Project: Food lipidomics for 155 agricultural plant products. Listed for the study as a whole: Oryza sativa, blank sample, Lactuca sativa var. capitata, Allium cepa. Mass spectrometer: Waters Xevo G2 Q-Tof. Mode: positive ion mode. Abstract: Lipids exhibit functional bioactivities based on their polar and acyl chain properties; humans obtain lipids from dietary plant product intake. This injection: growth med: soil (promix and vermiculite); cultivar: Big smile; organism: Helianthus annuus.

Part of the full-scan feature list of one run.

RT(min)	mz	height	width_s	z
0.70	147.933	6.3e2	2	-
0.70	385.174	5.3e2	6	-
0.70	247.132	4.6e2	3	-
0.70	215.180	3.4e2	2	-
0.70	197.138	3.3e2	2	-
0.70	739.420	3.3e2	2	-
0.70	288.240	1.1e3	4	1
0.70	190.957	7.9e2	2	-
0.70	191.142	6.8e2	1	-
0.70	344.230	4.5e2	3	-
0.70	225.167	3.9e2	3	-
0.71	201.162	9.2e2	5	-
0.71	203.182	7.4e2	3	-
0.71	361.239	6.1e2	2	-
0.71	302.219	4.8e2	4	-
0.71	185.134	3.8e2	2	-
0.72	247.138	6.6e2	1	-
0.72	347.184	6.1e2	3	-
0.72	289.291	3.9e2	4	-
0.72	348.197	3.6e2	1	-
0.72	218.159	3.5e2	2	-
0.72	175.148	8.4e2	8	-
0.72	147.116	7.1e2	2	-
0.72	245.187	4.9e2	3	-
0.72	385.181	4.0e2	3	-
0.72	218.154	3.6e2	4	-
0.73	429.156	7.6e2	7	-
0.73	190.961	6.2e2	3	-
0.73	199.148	1.3e3	1	-
0.73	197.134	4.2e2	2	-
0.74	241.194	7.7e2	1	-
0.74	149.932	6.6e2	10	-
0.74	257.226	4.6e2	2	-
0.74	147.932	7.0e2	3	-
0.74	431.159	6.8e2	3	1
0.74	756.349	4.0e2	2	1
0.75	288.245	1.1e3	2	-
0.75	305.251	6.2e2	3	-
0.75	170.128	3.7e2	2	-
0.75	157.098	3.2e2	3	-
0.75	199.151	7.0e2	1	-
0.75	229.122	6.4e2	2	-
0.75	283.201	5.1e2	2	-
0.75	387.180	4.5e2	2	-
0.75	159.114	6.2e2	1	-
0.75	347.188	4.4e2	3	-
0.75	149.131	4.1e2	3	-
0.76	227.065	1.5e3	6	-
0.76	161.134	8.5e2	9	-
0.76	231.141	4.1e2	2	-
0.76	257.231	5.2e2	1	-
0.76	147.119	5.1e2	2	-
0.76	202.117	3.9e2	2	-
0.76	177.166	3.7e2	6	-
0.76	118.083	3.6e2	1	-
0.77	229.127	6.2e2	5	-
0.77	305.246	8.7e2	2	-
0.77	187.153	6.8e2	2	-
0.78	161.127	8.4e2	2	-
0.78	188.962	4.9e2	3	-
0.78	346.251	3.4e2	4	-
0.78	270.230	7.5e2	2	-
0.78	203.182	6.5e2	4	-
0.78	213.164	4.6e2	4	-
0.79	270.202	1.0e3	4	-
0.79	288.240	8.2e2	3	-
0.79	740.420	5.2e2	1	-
0.79	345.096	5.1e2	4	-
0.79	721.402	5.0e2	4	-
0.80	385.179	3.6e2	2	-
0.80	270.225	9.2e2	3	-
0.80	361.217	5.2e2	1	-
0.80	244.260	3.8e2	2	-
0.81	740.401	4.1e2	2	1
0.81	149.023	4.0e2	1	-
0.81	139.043	3.4e2	2	-
0.81	740.347	3.3e2	2	-
0.81	144.983	8.4e2	5	-
0.82	190.958	7.9e2	8	-
0.82	289.296	6.8e2	2	-
0.82	171.150	6.6e2	2	-
0.82	739.398	6.2e2	7	-
0.82	217.158	4.7e2	4	-
0.82	203.178	3.8e2	3	-
0.82	297.245	5.4e2	2	-
0.82	301.213	5.2e2	3	-
0.82	144.987	5.1e2	2	-
0.82	231.143	3.4e2	3	-
0.83	146.980	4.1e2	3	-
0.83	202.126	3.8e2	2	-
0.84	721.405	4.9e2	2	-
0.84	149.932	4.8e2	2	-
0.84	196.997	3.5e2	2	-
0.84	303.234	4.9e2	5	-
0.84	774.435	4.6e2	6	-
0.84	170.131	4.0e2	6	-
0.85	249.148	5.1e2	4	-
0.85	293.209	7.2e2	7	-
0.85	201.163	4.1e2	2	-
0.86	722.393	3.8e2	2	-
0.86	227.172	1.2e3	3	-
0.86	188.958	5.3e2	4	-
0.87	289.297	6.6e2	3	-
0.87	251.165	5.1e2	2	-
0.87	345.246	6.6e2	1	-
0.87	385.237	5.6e2	3	-
0.87	704.387	4.7e2	2	-
0.87	146.983	3.8e2	2	-
0.87	739.420	3.6e2	7	-
0.88	147.933	6.3e2	2	-
0.88	181.124	5.9e2	10	-
0.88	268.213	5.8e2	2	-
0.89	188.957	5.9e2	2	-
0.89	175.147	4.9e2	1	-
0.89	219.175	4.7e2	2	-
0.89	118.086	4.5e2	4	-
0.89	231.132	4.0e2	2	-
0.89	740.421	3.7e2	3	-
0.89	153.127	3.3e2	7	-
0.89	233.157	4.6e2	2	-
0.90	118.081	4.7e2	2	-
0.90	345.089	3.3e2	3	-
0.91	324.236	4.9e2	3	-
0.91	345.240	6.7e2	6	-
0.91	516.331	4.4e2	3	-
0.92	453.325	5.0e2	3	-
0.92	189.160	4.3e2	8	-
0.92	131.083	4.0e2	3	-
0.92	177.056	3.9e2	2	-
0.92	121.102	4.6e2	4	-
0.93	388.255	1.1e3	8	-
0.93	186.135	3.7e2	3	-
0.93	330.253	3.2e2	3	-
0.94	267.211	1.3e3	6	-
0.94	199.149	1.1e3	9	-
0.94	149.933	8.0e2	7	-
0.94	403.226	6.7e2	6	-
0.94	177.166	6.1e2	5	-
0.94	275.278	3.4e2	4	-
0.95	241.196	1.1e3	8	-
0.95	185.128	7.4e2	5	-
0.95	257.225	6.4e2	6	-
0.95	348.258	5.6e2	2	-
0.95	123.117	3.9e2	7	-
0.95	105.071	3.5e2	5	-
0.96	159.117	1.1e3	8	-
0.96	145.102	9.3e2	7	-
0.96	135.117	7.5e2	9	-
0.96	471.165	6.4e2	7	-
0.96	133.102	4.7e2	9	-
0.96	215.170	3.3e2	3	-
0.97	221.117	9.4e2	7	-
0.97	163.148	7.4e2	9	-
0.97	410.328	4.7e2	8	-
0.97	259.243	4.0e2	5	-
0.97	214.163	3.8e2	4	-
0.98	201.162	9.1e2	2	-
0.98	149.929	6.3e2	8	-
0.99	277.181	7.5e2	2	-
0.99	147.119	6.6e2	6	-
0.99	170.133	5.5e2	2	-
0.99	109.103	3.5e2	8	-
0.99	105.068	3.4e2	4	-
0.99	195.120	3.4e2	4	-
1.00	187.148	1.1e3	8	-
1.00	188.958	6.4e2	8	-
1.00	131.084	4.9e2	4	-
1.00	176.149	3.5e2	4	-
1.00	233.154	3.4e2	5	-
1.01	173.133	1.3e3	7	-
1.01	424.343	1.0e3	9	-
1.01	227.183	7.8e2	5	-
1.01	121.102	6.9e2	2	-
1.01	189.165	5.6e2	8	-
1.01	171.117	5.1e2	4	-
1.01	200.149	3.3e2	3	-
1.02	293.284	1.2e3	7	-
1.02	177.162	7.2e2	7	1
1.02	149.025	3.7e2	7	-
1.03	301.222	7.8e2	4	-
1.03	147.116	7.5e2	8	-
1.03	231.138	1.2e3	8	-
1.04	294.208	6.7e2	5	-
1.04	388.249	5.1e2	2	-
1.04	268.212	3.4e2	3	-
1.05	123.118	5.4e2	2	-
1.05	227.179	8.6e2	4	-
1.05	201.163	4.0e2	1	-
1.06	190.954	7.0e2	2	-
1.06	473.173	3.9e2	2	-
1.06	267.211	1.3e3	5	-
1.06	213.157	4.1e2	1	-
1.07	185.129	3.5e2	2	-
1.07	203.180	7.3e2	9	-
1.07	231.143	4.0e2	2	-
1.08	182.984	3.8e2	2	-
1.08	111.091	3.3e2	1	-
1.09	213.144	3.5e2	2	-
1.10	149.930	9.6e2	6	-
1.10	159.115	5.6e2	2	-
1.10	259.208	4.6e2	2	-
1.10	599.412	6.8e2	3	-
1.11	287.242	6.3e2	2	-
1.12	285.223	9.1e2	6	-
1.12	171.153	3.5e2	2	-
1.12	303.236	5.2e2	3	-
1.12	600.414	5.0e2	6	-
1.12	316.317	3.5e2	3	-
1.12	203.185	3.4e2	2	-
1.13	144.983	7.2e2	7	-
1.13	301.219	4.8e2	6	-
1.13	146.981	3.8e2	3	-
1.14	305.248	4.0e2	2	-
1.14	213.180	3.6e2	2	-
1.14	387.251	3.4e2	1	-
1.14	211.207	6.2e2	5	-
1.15	170.131	5.3e2	4	-
1.16	275.198	4.0e2	4	-
1.16	599.406	1.1e3	4	-
1.16	118.087	4.7e2	6	-
1.16	155.974	3.4e2	3	-
1.16	188.957	7.4e2	3	-
1.16	303.236	4.8e2	3	-
1.17	391.266	5.6e2	4	-
1.17	229.219	4.2e2	2	-
1.18	277.217	1.1e3	4	-
1.18	149.932	8.1e2	5	-
1.18	171.146	3.4e2	4	-
1.19	241.199	4.0e2	1	-
1.19	171.152	3.8e2	2	-
1.19	299.204	7.8e2	2	-
1.20	170.129	6.5e2	3	-
1.20	498.315	5.4e2	1	-
1.21	316.322	1.1e3	5	1
1.21	391.281	4.3e2	2	-
1.22	353.270	7.1e2	3	-
1.22	677.376	5.7e2	2	-
1.22	696.413	4.0e2	2	-
1.22	331.105	3.3e2	4	-
1.23	267.211	4.6e2	1	-
1.24	161.064	1.1e3	4	-
1.24	105.001	1.1e3	4	-
1.24	200.198	3.6e2	2	-
1.24	700.369	3.9e2	2	-
1.24	209.083	3.9e2	1	-
1.25	311.116	4.9e2	2	-
1.25	207.053	3.4e2	5	-
1.25	235.046	6.7e2	3	-
1.25	118.085	5.1e2	2	-
1.26	303.231	6.3e2	3	-
1.26	167.036	5.0e2	2	-
1.26	280.156	3.6e2	2	-
1.26	190.958	5.8e2	3	-
1.27	209.081	8.4e2	4	-
1.27	354.276	8.1e2	1	-
1.27	311.119	6.4e2	3	-
1.27	144.975	4.7e2	3	-
1.27	353.256	5.8e2	1	-
1.28	149.931	7.7e2	5	-
1.28	235.043	5.6e2	2	-
1.28	515.314	4.4e2	2	-
1.28	601.416	4.1e2	4	-
1.28	205.086	1.3e3	5	-
1.28	188.960	7.0e2	3	-
1.28	272.295	6.3e2	2	-
1.28	383.257	4.6e2	3	-
1.28	677.384	3.8e2	1	-
1.29	285.218	6.4e2	5	-
1.29	714.509	3.2e2	2	-
1.29	210.085	4.0e2	2	-
1.30	317.288	1.1e3	5	-
1.30	341.142	5.2e2	1	-
1.30	265.144	6.0e2	4	-
1.30	190.953	4.3e2	3	-
1.31	699.354	1.4e3	8	-
1.31	150.022	7.6e2	2	-
1.31	476.274	5.1e2	3	-
1.31	601.426	4.2e2	3	-
1.31	249.156	3.7e2	2	-
1.31	359.149	6.9e2	1	-
1.31	383.260	5.5e2	3	-
1.31	191.070	4.8e2	2	-
1.31	181.122	4.3e2	2	-
1.32	147.931	8.0e2	18	-
1.32	150.027	7.4e2	5	-
1.32	341.138	3.4e2	2	-
1.33	190.957	6.6e2	3	-
1.34	353.268	1.0e3	4	-
1.34	301.216	3.6e2	2	-
1.34	359.155	5.7e2	1	-
1.34	699.379	4.0e2	2	-
1.35	316.333	4.9e2	3	-
1.36	118.088	5.2e2	2	-
1.36	144.982	6.5e2	16	-
1.36	170.126	5.7e2	3	-
1.36	999.820	4.9e2	2	-
1.36	359.144	4.5e2	2	-
1.37	255.210	4.3e2	3	-
1.37	288.242	4.0e2	3	-
1.37	303.234	3.4e2	1	-
1.38	149.934	6.4e2	2	-
1.38	170.130	5.9e2	5	-
1.38	999.809	1.2e3	3	1
1.38	190.960	4.4e2	2	-
1.39	188.957	6.6e2	9	-
1.39	289.252	4.3e2	3	-
1.39	171.147	3.2e2	4	-
1.39	287.239	7.6e2	3	-
1.39	316.319	4.6e2	3	-
1.39	618.424	3.6e2	2	-
1.39	441.250	3.6e2	1	-
1.40	999.556	9.5e2	6	-
1.41	402.274	1.0e3	2	-
1.41	999.303	7.1e2	2	-
1.41	190.958	5.2e2	3	-
1.41	187.148	4.3e2	1	-
1.41	139.124	3.6e2	2	-
1.41	107.066	3.5e2	2	-
1.41	476.280	5.2e2	2	-
1.41	477.281	4.3e2	2	-
1.42	599.413	3.8e2	3	-
1.42	299.189	3.3e2	2	-
1.42	289.256	4.1e2	3	-
1.42	329.241	3.3e2	2	-
1.43	1000.051	9.4e2	1	-
1.43	301.223	6.6e2	2	-
1.43	311.256	3.8e2	5	-
1.43	316.285	3.4e2	2	-
1.43	277.216	7.1e2	3	-
1.43	321.234	4.0e2	3	-
1.43	271.240	1.1e3	5	-
1.43	129.099	3.2e2	8	-
1.44	144.984	5.6e2	2	-
1.44	1000.559	4.9e2	6	-
1.44	999.800	1.4e3	4	-
1.44	269.226	7.4e2	1	1
1.45	643.255	3.9e2	4	-
1.46	455.338	8.5e2	6	-
1.46	560.384	6.1e2	4	-
1.46	623.226	4.1e2	7	-
1.46	603.401	3.8e2	8	-
1.46	170.126	3.6e2	4	-
1.46	557.386	3.4e2	5	-
1.46	759.421	3.3e2	7	-
1.47	534.345	1.4e3	4	-
1.47	355.277	9.7e2	6	-
1.47	455.331	6.9e2	7	-
1.47	752.466	4.1e2	6	-
1.47	171.144	3.9e2	6	-
1.49	602.418	8.8e2	4	-
1.49	719.436	4.6e2	6	-
1.49	244.216	4.0e2	3	-
1.49	241.202	3.2e2	5	-
1.49	633.417	3.2e2	6	-
1.50	832.611	1.5e3	6	1
1.50	409.275	1.5e3	6	-
1.50	279.230	7.2e2	7	-
1.50	229.142	6.0e2	4	-
1.50	410.272	5.1e2	6	-
1.50	605.211	3.4e2	5	-
1.51	574.396	8.5e2	7	-
1.51	621.224	5.1e2	4	-
1.51	301.211	3.7e2	11	-
1.53	149.026	5.7e2	6	-
1.53	574.357	4.2e2	10	-
1.55	996.053	9.1e2	7	-
1.56	601.425	9.6e2	7	-
1.56	995.319	5.3e2	5	2
1.56	1054.636	3.3e2	10	-
1.58	1046.667	1.1e3	5	-
1.58	411.310	6.9e2	7	-
1.58	279.234	6.1e2	11	-
1.60	243.212	1.4e3	9	-
1.60	705.391	7.4e2	7	-
1.60	583.415	4.2e2	13	-
1.60	575.405	3.9e2	8	-
1.60	337.269	3.8e2	7	-
1.60	623.212	3.5e2	5	-
1.61	574.391	1.0e3	4	-
1.61	479.302	5.7e2	6	-
1.61	602.391	5.4e2	12	-
1.61	648.429	3.6e2	12	-
1.63	359.149	6.4e2	8	-
1.64	759.448	4.1e2	8	-
1.64	522.339	5.8e2	3	-
1.64	763.416	4.4e2	1	-
1.65	249.145	4.7e2	7	-
1.65	118.086	3.9e2	4	-
1.65	727.430	3.6e2	2	1
1.65	758.451	8.9e2	6	-
1.65	190.958	6.5e2	8	-
1.65	902.520	4.8e2	6	-
1.65	584.419	3.8e2	2	-
1.66	705.400	5.3e2	1	-
1.66	840.535	3.3e2	2	-
1.66	188.960	6.6e2	12	-
1.66	618.432	6.0e2	2	1
1.66	343.307	5.0e2	2	-
1.66	413.292	3.3e2	2	-
1.66	147.932	8.5e2	3	-
